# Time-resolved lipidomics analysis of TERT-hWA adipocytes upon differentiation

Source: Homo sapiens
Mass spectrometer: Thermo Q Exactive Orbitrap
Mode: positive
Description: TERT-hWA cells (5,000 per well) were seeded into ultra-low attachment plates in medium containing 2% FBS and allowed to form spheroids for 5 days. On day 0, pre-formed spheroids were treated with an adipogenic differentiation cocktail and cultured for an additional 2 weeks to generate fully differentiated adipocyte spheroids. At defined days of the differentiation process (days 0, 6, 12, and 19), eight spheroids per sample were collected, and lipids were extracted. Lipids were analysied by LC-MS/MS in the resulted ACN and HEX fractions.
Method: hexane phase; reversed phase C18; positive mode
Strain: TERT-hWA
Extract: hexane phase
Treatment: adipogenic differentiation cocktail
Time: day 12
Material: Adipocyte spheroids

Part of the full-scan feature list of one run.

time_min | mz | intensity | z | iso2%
28.32 | 283.1756 | 5.3e4 | - | -
28.36 | 612.1834 | 2.1e5 | - | -
28.36 | 407.8466 | 4.6e4 | - | -
28.41 | 527.4355 | 1.2e5 | - | -
28.41 | 329.1577 | 7.7e4 | - | -
28.41 | 262.1653 | 7.1e4 | - | -
28.41 | 408.3325 | 5.0e4 | - | -
28.45 | 352.2481 | 1.4e5 | - | -
28.45 | 363.2312 | 6.1e4 | - | -
28.45 | 824.7699 | 4.3e4 | - | -
28.50 | 305.2530 | 1.5e5 | - | -
28.50 | 281.1653 | 1.2e5 | - | -
28.50 | 295.2633 | 4.8e4 | - | -
28.54 | 468.3902 | 3.1e5 | - | -
28.54 | 253.1801 | 1.4e5 | - | -
28.54 | 553.1984 | 5.0e4 | - | -
28.54 | 305.1723 | 4.9e4 | - | -
28.59 | 338.2324 | 8.2e4 | - | -
28.59 | 268.1757 | 6.5e4 | - | -
28.59 | 365.3460 | 4.7e4 | - | -
28.59 | 309.2839 | 4.4e4 | - | -
28.59 | 307.1895 | 4.3e4 | - | -
28.63 | 267.2687 | 4.8e4 | - | -
28.63 | 291.1944 | 4.7e4 | - | -
28.63 | 353.2667 | 4.5e4 | - | -
28.63 | 544.4577 | 4.0e4 | - | -
28.67 | 415.8780 | 6.6e4 | - | -
28.67 | 390.8561 | 5.7e4 | - | -
28.67 | 335.2562 | 5.1e4 | - | -
28.72 | 260.1496 | 7.1e4 | - | -
28.72 | 327.1786 | 5.8e4 | - | -
28.72 | 334.7298 | 5.6e4 | - | -
28.72 | 290.1602 | 5.1e4 | - | -
28.72 | 272.2223 | 4.7e4 | - | -
28.76 | 268.1992 | 6.9e4 | - | -
28.76 | 297.2792 | 5.8e4 | - | -
28.76 | 406.7861 | 5.4e4 | - | -
28.76 | 555.4667 | 5.4e4 | - | -
28.76 | 379.2530 | 4.8e4 | - | -
28.76 | 279.1942 | 4.4e4 | - | -
28.81 | 765.5785 | 1.6e5 | 1 | -
28.81 | 483.4094 | 1.4e5 | - | -
28.81 | 291.8717 | 7.5e4 | - | -
28.81 | 311.1844 | 5.5e4 | - | -
28.81 | 585.3765 | 4.7e4 | - | -
28.81 | 288.2537 | 4.6e4 | - | -
28.81 | 736.5442 | 4.6e4 | - | -
28.81 | 309.1313 | 4.4e4 | - | -
28.81 | 285.2062 | 4.2e4 | - | -
28.85 | 450.3584 | 1.0e5 | - | -
28.85 | 562.5207 | 8.3e4 | - | -
28.85 | 362.7594 | 6.7e4 | - | -
28.85 | 311.2948 | 6.0e4 | - | -
28.85 | 368.2646 | 5.1e4 | - | -
28.89 | 512.4165 | 2.5e5 | - | -
28.89 | 330.9003 | 1.9e5 | - | -
28.89 | 422.3269 | 1.0e5 | - | -
28.89 | 278.2693 | 5.8e4 | - | -
28.89 | 408.3326 | 4.9e4 | - | -
28.89 | 317.1362 | 4.0e4 | - | -
28.94 | 266.8500 | 5.3e4 | - | -
28.94 | 364.2336 | 5.1e4 | - | -
28.98 | 285.2427 | 8.3e4 | - | -
28.98 | 338.3421 | 5.3e4 | - | -
29.03 | 520.4375 | 6.7e4 | - | -
29.03 | 274.1886 | 6.1e4 | - | -
29.03 | 297.1314 | 5.9e4 | - | -
29.03 | 538.8006 | 4.9e4 | - | -
29.07 | 377.2690 | 5.8e4 | - | -
29.07 | 362.2163 | 4.8e4 | - | -
29.11 | 381.3412 | 6.7e4 | - | -
29.11 | 374.3269 | 4.6e4 | - | -
29.11 | 371.1017 | 4.4e4 | - | -
29.16 | 470.2464 | 9.3e4 | - | -
29.16 | 293.8688 | 4.7e4 | - | -
29.16 | 277.2159 | 4.5e4 | - | -
29.16 | 672.5260 | 4.2e4 | - | -
29.20 | 264.8529 | 5.2e4 | - | -
29.25 | 468.8725 | 5.1e4 | - | -
29.25 | 585.3763 | 4.9e4 | - | -
29.25 | 409.9180 | 4.3e4 | - | -
29.29 | 332.9994 | 8.4e4 | - | -
29.29 | 330.2641 | 4.7e4 | - | -
29.33 | 577.5392 | 5.2e4 | - | -
29.33 | 385.1841 | 5.0e4 | - | -
29.33 | 368.2649 | 4.8e4 | - | -
29.33 | 458.8441 | 4.6e4 | - | -
29.33 | 303.9852 | 4.1e4 | - | -
29.38 | 389.3464 | 6.7e4 | - | -
29.38 | 390.8562 | 5.8e4 | - | -
29.38 | 736.5438 | 5.1e4 | - | -
29.38 | 406.7858 | 4.6e4 | - | -
29.38 | 539.5426 | 3.7e4 | - | -
29.38 | 291.1940 | 3.7e4 | - | -
29.42 | 402.8249 | 8.4e4 | - | -
29.42 | 766.5819 | 4.2e4 | - | -
29.46 | 260.1860 | 1.6e5 | - | -
29.46 | 366.2644 | 1.1e5 | - | -
29.46 | 307.2253 | 4.2e4 | - | -
29.51 | 286.2741 | 4.1e4 | - | -
29.55 | 330.1701 | 6.3e4 | - | -
29.55 | 320.2435 | 5.4e4 | - | -
29.60 | 429.8439 | 6.2e4 | - | -
29.60 | 297.1689 | 5.5e4 | - | -
29.64 | 330.0089 | 2.1e5 | - | -
29.64 | 288.2254 | 9.3e4 | - | -
29.64 | 434.7807 | 6.9e4 | - | -
29.64 | 832.2417 | 4.8e4 | - | -
29.64 | 317.1942 | 4.5e4 | - | -
29.64 | 328.2484 | 4.1e4 | - | -
29.69 | 570.4584 | 2.6e5 | - | -
29.69 | 308.9405 | 9.6e4 | - | -
29.69 | 483.8656 | 5.7e4 | - | -
29.69 | 361.8563 | 5.6e4 | - | -
29.73 | 262.0507 | 1.9e5 | - | -
29.73 | 425.9070 | 7.1e4 | - | -
29.73 | 402.3582 | 5.7e4 | - | -
29.73 | 266.8499 | 5.6e4 | - | -
29.73 | 519.3607 | 5.2e4 | - | -
29.73 | 281.2107 | 5.0e4 | - | -
29.73 | 586.4532 | 4.7e4 | - | -
29.73 | 338.3420 | 4.7e4 | - | -
29.73 | 287.1473 | 4.6e4 | - | -
29.73 | 267.2687 | 4.1e4 | - | -
29.77 | 371.8850 | 5.9e4 | - | -
29.77 | 498.4006 | 5.3e4 | - | -
29.77 | 272.2224 | 4.9e4 | - | -
29.77 | 295.2633 | 4.5e4 | - | -
29.82 | 456.8474 | 8.2e4 | - | -
29.82 | 551.5148 | 4.7e4 | - | -
29.86 | 380.2800 | 1.3e5 | - | -
29.86 | 362.2272 | 4.8e4 | - | -
29.91 | 285.9649 | 8.8e4 | - | -
29.91 | 462.1472 | 8.3e4 | - | -
29.91 | 363.2312 | 6.0e4 | - | -
29.91 | 332.3314 | 5.4e4 | - | -
29.91 | 406.7858 | 5.3e4 | - | -
29.91 | 458.8444 | 5.3e4 | - | -
29.91 | 604.7908 | 5.0e4 | - | -
29.91 | 325.2925 | 4.8e4 | - | -
29.95 | 275.2585 | 2.0e5 | - | -
29.95 | 289.1777 | 6.2e4 | - | -
29.95 | 256.0795 | 4.2e4 | - | -
30.00 | 315.1498 | 5.6e4 | - | -
30.00 | 286.2017 | 5.0e4 | - | -
30.00 | 497.8315 | 4.8e4 | - | -
30.00 | 374.3269 | 4.4e4 | - | -
30.04 | 328.0118 | 2.4e5 | - | -
30.04 | 270.2794 | 1.0e5 | - | -
30.08 | 293.1732 | 1.0e5 | - | -
30.08 | 283.1755 | 6.3e4 | - | -
30.08 | 414.1836 | 6.1e4 | - | -
30.08 | 832.2420 | 4.5e4 | - | -
30.08 | 387.1359 | 4.4e4 | - | -
30.08 | 277.2158 | 4.4e4 | - | -
30.08 | 280.1756 | 4.2e4 | - | -
30.13 | 267.1578 | 1.1e5 | - | -
30.13 | 287.1473 | 4.7e4 | - | -
30.17 | 292.2849 | 1.3e5 | - | -
30.17 | 485.3599 | 5.5e4 | - | -
30.17 | 330.2640 | 5.0e4 | - | -
30.17 | 257.2114 | 4.5e4 | - | -
30.22 | 352.2341 | 5.7e4 | - | -
30.22 | 773.2758 | 5.0e4 | - | -
30.22 | 391.2583 | 4.0e4 | - | -
30.26 | 284.2668 | 1.0e5 | - | -
30.26 | 357.9193 | 7.4e4 | - | -
30.26 | 615.4881 | 7.2e4 | - | -
30.26 | 332.8972 | 6.8e4 | - | -
30.26 | 319.2845 | 5.8e4 | - | -
30.26 | 283.8400 | 4.6e4 | - | -
30.26 | 345.8978 | 4.3e4 | - | -
30.30 | 538.1454 | 4.6e4 | - | -
30.35 | 332.2065 | 9.6e4 | - | -
30.39 | 466.8756 | 1.6e5 | - | -
30.39 | 284.2222 | 5.9e4 | - | -
30.39 | 402.3582 | 4.6e4 | - | -
30.44 | 398.8880 | 1.8e5 | - | -
30.44 | 327.1418 | 7.7e4 | - | -
30.44 | 265.1421 | 7.5e4 | - | -
30.44 | 293.1362 | 6.1e4 | - | -
30.44 | 325.2926 | 4.2e4 | - | -
30.48 | 701.2553 | 5.5e4 | - | -
30.48 | 521.3826 | 4.4e4 | - | -
30.53 | 495.8346 | 7.9e4 | - | -
30.53 | 325.1992 | 6.2e4 | - | -
30.53 | 257.1749 | 4.8e4 | - | -
30.53 | 389.1123 | 4.6e4 | - | -
30.57 | 478.1789 | 7.7e4 | - | -
30.57 | 283.2264 | 6.9e4 | - | -
30.57 | 267.2686 | 4.4e4 | - | -
30.61 | 315.1498 | 5.1e4 | - | -
30.61 | 377.2688 | 5.0e4 | - | -
30.61 | 341.2671 | 4.3e4 | - | -
30.66 | 252.9975 | 1.2e5 | - | -
30.66 | 331.2233 | 8.7e4 | - | -
30.66 | 541.4512 | 6.6e4 | - | -
30.66 | 349.2370 | 6.3e4 | - | -
30.66 | 519.3605 | 5.3e4 | - | -
30.66 | 297.2792 | 5.3e4 | - | -
